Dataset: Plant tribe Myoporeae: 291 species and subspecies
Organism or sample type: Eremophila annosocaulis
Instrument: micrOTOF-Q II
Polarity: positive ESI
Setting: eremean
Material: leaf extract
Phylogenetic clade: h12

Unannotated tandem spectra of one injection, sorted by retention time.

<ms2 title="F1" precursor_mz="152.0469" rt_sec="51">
<m_z>80.0245 82.0389 89.0052 93.0058 98.9740 103.0227 108.0801 110.0342 111.0379 135.0297 136.0335</m_z>
<rel_int>5 6 5 6 11 6 7 38 5 100 11</rel_int>
</ms2>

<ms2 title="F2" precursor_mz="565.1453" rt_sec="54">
<m_z>379.0812 397.0908 409.0925 427.0995 428.1165 445.1096 469.1109 481.1150 482.1080 499.1451 511.1231 512.1231 529.1314 547.1444</m_z>
<rel_int>23 21 72 100 26 39 30 28 21 30 72 24 50 42</rel_int>
</ms2>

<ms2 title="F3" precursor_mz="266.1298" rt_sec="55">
<m_z>135.0429 145.0293 163.0392 164.0408 207.0658 208.0697 209.0728</m_z>
<rel_int>4 4 49 6 100 12 3</rel_int>
</ms2>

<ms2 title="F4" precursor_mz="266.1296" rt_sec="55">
<m_z>135.0439 145.0295 163.0385 164.0457 207.0653 208.0684 209.0705</m_z>
<rel_int>4 5 46 4 100 14 2</rel_int>
</ms2>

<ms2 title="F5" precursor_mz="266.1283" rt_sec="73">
<m_z>105.0702 135.0461 136.0872 145.0299 163.0389 192.0581 207.0651 208.0653 209.1065</m_z>
<rel_int>5 6 7 8 45 6 100 12 5</rel_int>
</ms2>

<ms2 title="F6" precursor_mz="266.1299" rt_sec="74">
<m_z>145.0244 163.0378 164.0418 207.0638 208.0701</m_z>
<rel_int>5 61 7 100 12</rel_int>
</ms2>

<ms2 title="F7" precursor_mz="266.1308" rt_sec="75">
<m_z>133.0398 135.0441 145.0231 163.0393 164.0386 177.0545 207.0653 208.0744 208.1732 222.1722</m_z>
<rel_int>3 4 3 37 6 6 100 10 3 3</rel_int>
</ms2>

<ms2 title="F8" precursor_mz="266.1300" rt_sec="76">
<m_z>133.0272 135.0473 145.0288 163.0385 164.0419 177.0570 206.0737 207.0646 208.0681</m_z>
<rel_int>3 5 7 56 6 8 3 100 15</rel_int>
</ms2>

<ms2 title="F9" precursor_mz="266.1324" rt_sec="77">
<m_z>135.0417 145.0301 163.0390 164.0421 177.0573 178.0588 207.0650 208.0690</m_z>
<rel_int>3 4 40 4 3 2 100 12</rel_int>
</ms2>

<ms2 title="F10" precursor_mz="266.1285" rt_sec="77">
<m_z>135.0455 145.0308 163.0397 164.0423 177.0530 178.0622 207.0652 208.0710</m_z>
<rel_int>3 4 37 4 5 3 100 12</rel_int>
</ms2>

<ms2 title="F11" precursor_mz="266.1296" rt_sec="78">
<m_z>145.0262 163.0378 164.0468 177.0569 207.0655 208.0688</m_z>
<rel_int>4 45 4 5 100 15</rel_int>
</ms2>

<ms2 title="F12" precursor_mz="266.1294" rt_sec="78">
<m_z>89.0359 135.0414 145.0282 163.0385 164.0404 177.0595 207.0665 208.0661</m_z>
<rel_int>3 3 6 51 4 3 100 12</rel_int>
</ms2>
